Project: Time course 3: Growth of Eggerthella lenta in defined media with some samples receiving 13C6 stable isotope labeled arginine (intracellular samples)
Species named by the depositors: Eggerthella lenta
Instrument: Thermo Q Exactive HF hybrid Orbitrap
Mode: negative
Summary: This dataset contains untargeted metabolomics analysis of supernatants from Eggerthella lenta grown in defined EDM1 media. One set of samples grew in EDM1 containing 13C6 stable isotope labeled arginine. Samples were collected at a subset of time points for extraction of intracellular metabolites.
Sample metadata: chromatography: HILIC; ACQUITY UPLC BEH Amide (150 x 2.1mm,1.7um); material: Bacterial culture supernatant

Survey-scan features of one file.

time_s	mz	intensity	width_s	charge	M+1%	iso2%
441	377.936	1.7e4	5	-	-	-
441	113.008	1.6e4	15	-	-	-
441	115.570	1.5e4	7	-	-	-
441	100.649	1.4e4	13	-	-	-
442	100.915	2.0e5	16	-	-	-
442	100.937	9.5e4	13	-	-	-
442	96.970	9.4e4	17	-	-	-
442	233.930	4.4e4	7	-	-	-
442	188.942	4.1e4	4	-	-	-
442	128.063	2.0e4	13	-	-	-
442	297.970	1.9e4	4	-	-	-
442	130.937	1.9e4	28	-	-	-
442	401.016	1.7e4	3	-	-	-
442	189.889	1.7e4	5	-	-	-
442	84.009	1.5e4	6	-	-	-
442	219.950	1.4e4	8	-	-	-
442	98.921	1.4e4	12	-	-	-
442	299.089	5.8e4	3	-	-	-
442	259.987	4.5e4	3	-	-	-
442	283.946	4.2e4	5	-	-	-
442	219.078	2.8e4	3	-	-	-
442	361.962	2.0e4	3	-	-	-
442	158.931	1.9e4	17	-	-	-
442	140.986	1.6e4	11	-	-	-
442	215.033	1.5e4	11	-	-	-
443	115.898	2.1e5	5	-	-	-
443	144.892	1.4e5	5	-	-	-
443	118.927	1.3e5	22	-	-	-
443	144.929	7.9e4	22	-	-	-
443	116.905	7.3e4	9	-	-	-
443	116.932	5.0e4	5	-	-	-
443	128.929	3.4e4	20	-	-	-
443	295.975	3.3e4	8	-	-	-
443	91.005	3.1e4	8	-	-	-
443	97.931	3.1e4	15	-	-	-
443	116.997	2.2e4	19	-	-	-
443	201.958	2.2e4	7	-	-	-
443	128.008	2.1e4	28	-	-	-
443	217.854	1.8e4	20	-	-	-
443	156.030	1.6e4	13	-	-	-
443	116.945	1.6e4	5	-	-	-
444	223.909	1.1e5	25	-	-	-
444	100.954	7.6e4	6	-	-	-
444	171.947	5.7e4	19	-	-	-
444	143.916	3.6e4	17	-	-	-
444	116.897	2.3e4	21	-	-	-
444	159.939	1.4e4	26	-	-	-
444	100.914	1.1e5	6	-	-	-
444	100.930	4.9e4	8	-	-	-
444	160.936	4.1e4	23	-	-	-
444	128.037	2.6e4	12	-	-	-
444	144.935	2.1e4	10	-	-	-
444	135.903	1.7e4	11	-	-	-
445	100.952	1.5e5	8	1	14	17
445	100.926	6.7e4	21	-	-	-
445	100.940	3.3e4	9	-	-	-
445	201.859	2.9e4	11	-	-	-
445	171.911	2.5e4	13	-	-	-
445	164.898	1.9e4	11	-	-	-
446	177.903	1.4e5	14	-	-	-
446	180.067	3.0e4	4	-	-	-
446	196.895	1.4e4	12	-	-	-
447	115.944	1.9e5	4	-	-	-
447	163.897	1.5e5	13	-	-	-
447	200.859	1.4e5	12	-	-	-
447	285.909	1.0e5	13	-	-	-
447	328.810	8.2e4	10	-	-	-
447	133.067	6.2e4	22	-	-	-
447	244.849	4.0e4	11	-	-	-
447	267.848	3.9e4	10	-	-	-
447	131.035	3.8e4	30	-	-	-
447	203.104	3.6e4	6	-	-	-
447	199.851	3.2e4	11	-	-	-
447	219.846	3.0e4	9	-	-	-
447	240.871	2.8e4	11	-	-	-
447	212.911	2.8e4	12	-	-	-
447	128.061	2.4e4	33	-	-	-
447	174.887	2.0e4	20	-	-	-
447	224.909	2.0e4	24	-	-	-
447	198.865	1.6e4	9	-	-	-
447	261.851	1.6e4	10	-	-	-
447	265.851	5.1e4	10	-	-	-
447	255.822	4.3e4	10	-	-	-
447	155.866	4.0e4	10	-	-	-
447	160.842	2.1e4	9	-	-	-
447	277.877	1.8e4	10	-	-	-
447	231.871	1.4e4	8	-	-	-
448	144.955	1.1e5	11	-	-	-
448	192.929	7.4e4	12	-	-	-
448	216.854	6.1e4	21	-	-	-
448	153.869	5.4e4	11	-	-	-
448	194.924	3.9e4	11	-	-	-
448	294.831	3.1e4	11	-	-	-
448	118.933	2.8e4	22	-	-	-
448	325.863	2.3e4	11	-	-	-
448	192.900	2.0e4	12	-	-	-
448	114.056	1.9e4	4	-	-	-
448	136.910	1.9e4	10	-	-	-
448	175.930	1.8e4	8	-	-	-
448	238.870	1.8e4	18	-	-	-
448	369.870	1.7e4	6	-	-	-
448	143.054	1.6e4	12	-	-	-
448	268.878	1.5e4	25	-	-	-
448	215.869	1.5e4	10	-	-	-
448	195.914	1.4e4	6	-	-	-
449	213.880	2.3e5	12	-	-	-
449	115.897	1.5e5	4	1	10	-
449	215.877	8.9e4	12	-	-	-
449	335.891	8.9e4	11	-	-	-
449	165.894	5.0e4	12	-	-	-
449	161.914	3.9e4	11	-	-	-
449	257.819	3.2e4	9	-	-	-
449	116.933	2.7e4	6	-	-	-
449	178.903	2.2e4	13	-	-	-
449	221.843	2.0e4	10	-	-	-
449	216.877	1.4e4	12	-	-	-
449	134.901	1.4e4	6	-	-	-
449	207.919	1.8e4	10	-	-	-
450	115.924	1.3e5	13	-	-	-
450	100.937	1.0e5	14	-	-	-
450	275.880	4.5e4	12	-	-	-
450	260.917	2.0e4	9	-	-	-
450	256.847	2.0e4	11	-	-	-
450	182.897	2.0e4	12	-	-	-
450	353.897	1.5e4	10	-	-	-
450	275.888	1.4e4	12	-	-	-
451	273.891	1.1e5	14	-	-	-
451	312.836	9.1e4	10	-	-	-
451	100.938	5.3e4	11	-	-	-
451	214.880	4.2e4	12	-	-	-
451	164.957	2.2e4	17	-	-	-
451	116.933	2.2e4	6	-	-	-
451	174.956	2.2e4	16	-	-	-
451	307.856	2.0e4	4	-	-	-
451	315.834	1.5e4	8	-	-	-
451	201.906	3.1e4	11	-	-	-
451	336.892	1.4e4	9	-	-	-
452	144.916	3.6e4	4	-	-	-
452	289.886	1.5e4	9	-	-	-
453	146.966	2.1e5	12	-	-	-
453	115.943	1.6e5	7	1	11	-
453	146.939	1.4e5	13	-	-	-
453	239.903	7.3e4	12	-	-	-
453	184.916	5.5e4	16	-	-	-
453	132.868	5.4e4	10	-	-	-
453	258.916	5.1e4	11	-	-	-
453	180.900	5.0e4	13	-	-	-
453	100.926	4.7e4	49	-	-	-
453	274.891	3.7e4	15	-	-	-
453	119.947	3.4e4	13	-	-	-
453	229.874	3.4e4	11	-	-	-
453	229.901	3.1e4	11	-	-	-
453	104.954	2.7e4	10	-	-	-
453	196.903	2.7e4	17	-	-	-
453	100.939	2.1e4	12	-	-	-
453	162.839	2.1e4	4	-	-	-
453	342.878	2.1e4	12	-	-	-
453	237.871	2.0e4	13	-	-	-
453	188.933	2.0e4	13	-	-	-
453	403.879	1.8e4	10	-	-	-
453	234.872	1.5e4	11	-	-	-
453	121.944	1.4e4	10	-	-	-
453	170.871	1.6e4	12	-	-	-
453	126.881	1.4e4	8	-	-	-
453	169.834	1.4e4	6	-	-	-
454	142.982	3.0e4	21	-	-	-
454	128.010	1.6e4	19	-	-	-
455	102.957	7.3e4	22	-	-	-
455	326.904	3.0e4	7	-	-	-
455	208.935	2.2e4	6	-	-	-
455	98.972	2.1e4	10	-	-	-
455	115.570	1.4e4	5	-	-	-
455	197.963	1.3e4	6	-	-	-
455	201.958	1.3e4	6	-	-	-
456	115.925	1.3e5	17	-	-	-
456	172.958	1.0e5	6	-	-	-
456	133.051	8.0e4	15	-	-	-
456	115.927	5.5e4	11	-	-	-
456	218.964	4.6e4	6	-	-	-
456	264.935	3.5e4	11	-	-	-
456	115.945	9.9e4	6	-	-	-
456	264.028	2.9e4	4	-	-	-
456	184.890	2.5e4	6	-	-	-
456	332.016	2.3e4	3	-	-	-
456	186.888	1.6e4	8	-	-	-
457	383.123	8.7e4	3	-	-	-
457	180.067	4.9e4	8	-	-	-
457	187.889	2.7e4	22	-	-	-
457	236.002	2.6e4	3	-	-	-
457	279.992	1.9e4	3	-	-	-
457	400.003	1.8e4	4	-	-	-
458	316.042	1.9e5	6	1	12	-
458	112.981	2.2e4	3	-	-	-
458	189.889	1.8e4	8	-	-	-
458	284.086	1.8e4	8	-	-	-
458	270.036	1.5e4	7	-	-	-
458	384.029	8.0e4	6	1	16	-
458	442.068	1.9e4	4	-	-	-
459	452.017	6.7e4	8	1	17	-
459	520.004	6.0e4	6	-	-	-
459	153.997	3.1e4	8	-	-	-
459	587.992	2.9e4	5	-	-	-
459	655.980	2.7e4	5	-	-	-
459	791.955	2.2e4	3	-	-	-
459	115.930	1.4e4	10	-	-	-
459	158.939	1.4e4	5	-	-	-
461	117.075	1.3e5	4	-	-	-
461	792.862	2.2e4	4	-	-	-
461	723.967	1.8e4	4	-	-	-
461	520.911	2.1e5	5	1	12	-
461	307.000	1.8e5	6	1	10	-
461	89.024	1.8e5	11	-	-	-
461	588.899	1.4e5	5	1	12	-
461	216.997	8.2e4	6	1	13	-
461	656.886	7.6e4	4	-	-	-
461	724.874	4.7e4	5	-	-	-
461	145.931	4.3e4	8	-	-	-
461	444.046	4.0e4	5	-	-	-
461	214.003	3.9e4	7	-	-	-
461	288.078	3.6e4	6	-	-	-
461	173.007	3.5e4	7	-	-	-
461	328.982	2.9e4	6	-	-	-
461	283.985	2.5e4	5	-	-	-
461	374.987	2.4e4	6	-	-	-
461	304.985	2.1e4	6	-	-	-
461	170.013	1.9e4	6	-	-	-
461	217.995	1.9e4	7	-	-	-
461	396.969	1.9e4	4	-	-	-
461	442.975	1.8e4	6	-	-	-
461	372.973	1.6e4	9	-	-	-
461	271.016	1.5e4	12	-	-	-
461	84.991	1.4e4	11	-	-	-
461	278.026	1.3e4	8	-	-	-
462	188.057	1.1e5	11	1	11	-
462	213.981	4.1e4	6	-	-	-
462	298.063	3.4e4	5	-	-	-
462	226.989	3.1e4	9	-	-	-
462	442.894	2.0e4	5	-	-	-
462	604.872	1.8e4	6	-	-	-
462	227.078	1.6e4	6	-	-	-
463	103.920	1.9e5	4	-	-	-
463	130.051	1.9e5	46	-	-	-
463	216.099	1.3e5	10	1	9	-
463	184.059	1.1e5	6	-	-	-
463	187.072	9.2e4	10	-	-	-
463	374.062	6.9e4	4	-	-	-
463	182.044	6.2e4	6	-	-	-
463	156.078	4.6e4	6	-	-	-
463	99.009	4.1e4	34	-	-	-
463	165.056	3.6e4	15	-	-	-
463	253.117	3.3e4	2	-	-	-
463	131.035	2.8e4	7	-	-	-
463	255.133	2.7e4	3	-	-	-
463	199.994	2.4e4	7	-	-	-
463	107.952	1.6e4	6	-	-	-
463	118.076	1.5e4	6	-	-	-
463	133.931	1.4e4	6	-	-	-
463	173.093	1.4e4	10	-	-	-
463	328.037	2.1e5	4	1	13	-
463	87.925	1.4e5	6	-	-	-
463	399.110	1.4e5	4	1	20	-
463	286.062	1.1e5	6	1	9	-
463	146.046	1.1e5	11	-	-	-
463	516.189	9.0e4	3	1	28	-
463	181.072	7.8e4	7	-	-	-
463	217.005	7.7e4	5	-	-	-
463	209.067	5.9e4	5	-	-	-
463	160.062	4.9e4	4	-	-	-
463	328.056	4.8e4	4	-	-	-
463	514.174	4.7e4	3	1	28	-
463	443.120	4.6e4	3	-	-	-
463	468.897	3.4e4	6	-	-	-
463	258.979	3.3e4	7	-	-	-
463	212.989	3.2e4	5	-	-	-
463	306.919	3.1e4	9	-	-	-
463	214.989	3.0e4	5	-	-	-
463	238.932	2.9e4	8	-	-	-
463	202.989	2.8e4	6	-	-	-
463	228.070	2.8e4	44	-	-	-
463	536.885	2.8e4	5	-	-	-
463	104.928	2.6e4	7	-	-	-
463	398.040	2.1e4	5	-	-	-
463	101.024	1.8e4	11	-	-	-
463	326.041	1.7e4	3	-	-	-
463	162.077	1.7e4	5	-	-	-
463	166.984	1.6e4	5	-	-	-
463	442.030	1.4e4	3	-	-	-
463	187.023	1.3e4	7	-	-	-
464	443.100	1.6e5	3	1	18	-
464	401.126	7.9e4	4	1	19	-
464	146.082	7.3e4	12	-	-	-
464	303.005	7.2e4	4	-	-	-
464	449.148	4.3e4	6	-	-	-
464	300.990	4.3e4	4	-	-	-
464	284.047	4.3e4	5	-	-	-
464	397.094	3.8e4	3	-	-	-
464	400.910	3.6e4	6	-	-	-
464	394.891	3.5e4	10	-	-	-
464	286.958	3.5e4	5	-	-	-
464	113.009	3.3e4	20	-	-	-
464	196.979	2.7e4	6	-	-	-
464	372.063	2.3e4	3	-	-	-
464	372.047	2.2e4	5	-	-	-
464	320.891	2.1e4	10	-	-	-
464	285.957	2.0e4	9	-	-	-
464	145.070	1.9e4	15	-	-	-
464	463.949	1.7e4	4	-	-	-
464	410.864	1.4e4	24	-	-	-
464	197.000	1.3e4	8	-	-	-
465	89.025	2.3e5	13	-	-	-
465	198.994	1.9e5	9	-	-	-
465	129.976	1.8e5	16	-	-	-
465	119.035	1.7e5	10	1	7	-
465	259.987	4.3e4	9	-	-	-
465	289.957	4.2e4	11	-	-	-
465	264.935	4.2e4	10	-	-	-
465	332.922	3.7e4	8	-	-	-
465	283.958	3.4e4	5	-	-	-
465	287.956	3.0e4	11	-	-	-
465	202.935	2.7e4	6	-	-	-
465	188.000	2.5e4	5	-	-	-
465	120.012	2.3e4	4	-	-	-
465	291.959	2.3e4	6	-	-	-
465	117.056	2.2e4	29	-	-	-
465	288.958	1.9e4	10	-	-	-
465	395.962	1.9e4	6	-	-	-
465	374.907	1.8e4	6	-	-	-
465	91.000	1.7e4	10	-	-	-
465	236.999	1.7e4	8	-	-	-
465	287.941	1.6e4	4	-	-	-
465	342.874	1.5e4	8	-	-	-
465	128.072	1.4e4	33	-	-	-
466	101.934	2.4e5	4	-	-	-
466	134.895	9.3e4	3	-	-	-
466	104.035	3.4e4	9	-	-	-
466	357.064	3.2e4	8	-	-	-
466	165.023	2.2e4	8	-	-	-
466	201.049	2.2e4	4	-	-	-
466	158.046	2.1e4	21	-	-	-
466	327.974	1.8e4	6	-	-	-
466	333.939	1.3e4	10	-	-	-
466	147.927	1.9e4	26	-	-	-
466	192.890	1.6e4	18	-	-	-
466	163.061	1.5e4	9	-	-	-
466	264.003	1.3e4	11	-	-	-
467	262.002	4.2e4	12	-	-	-
467	211.002	3.6e4	3	-	-	-
467	145.051	2.1e4	33	-	-	-
468	243.060	6.1e4	16	-	-	-
468	171.947	5.2e4	11	-	-	-
468	201.958	3.3e4	14	-	-	-
468	217.044	2.0e4	3	-	-	-
468	200.054	1.8e4	3	-	-	-
468	130.937	1.7e4	22	-	-	-
468	260.050	3.3e4	11	-	-	-
468	225.898	2.9e4	24	-	-	-
469	326.904	4.7e4	26	-	-	-
469	197.963	4.4e4	25	-	-	-
469	331.996	3.1e4	8	-	-	-
469	311.048	2.3e4	13	-	-	-
469	231.999	1.8e4	11	-	-	-
469	158.939	1.6e4	10	-	-	-
469	118.932	1.5e4	4	-	-	-
469	117.043	1.4e4	14	-	-	-
470	118.051	1.5e5	13	-	-	-
470	132.868	7.3e4	26	-	-	-
470	202.929	6.6e4	26	-	-	-
470	102.949	3.4e4	28	-	-	-
470	229.952	3.3e4	11	-	-	-
470	202.036	2.3e4	5	-	-	-
470	274.944	2.2e4	5	-	-	-
470	238.870	1.6e4	23	-	-	-
470	256.001	1.5e4	10	-	-	-
471	159.041	7.2e4	3	-	-	-
471	243.006	4.8e4	4	-	-	-
471	97.041	3.6e4	4	-	-	-
471	141.031	2.3e4	15	-	-	-
471	227.895	1.8e4	8	-	-	-
471	112.040	1.4e4	21	-	-	-
471	217.094	2.0e5	4	-	-	-
471	280.090	9.2e4	4	-	-	-
471	174.088	6.8e4	4	-	-	-
471	131.083	2.5e4	3	-	-	-
472	105.019	1.7e5	5	-	-	-
472	170.082	2.4e4	3	-	-	-
472	137.024	1.5e4	33	-	-	-
473	146.939	2.0e5	28	-	-	-
473	114.056	1.3e5	12	-	-	-
473	223.909	1.1e5	23	-	-	-
473	174.926	9.0e4	30	-	-	-
473	118.924	8.5e4	26	-	-	-
473	274.998	6.1e4	16	-	-	-
473	171.932	4.2e4	32	-	-	-
473	115.040	2.8e4	31	-	-	-
473	144.046	2.5e4	29	-	-	-
473	135.011	1.5e4	27	-	-	-
473	236.930	1.4e4	19	-	-	-
473	206.906	1.4e4	23	-	-	-
473	118.926	5.5e4	49	-	-	-
473	184.916	4.8e4	27	-	-	-
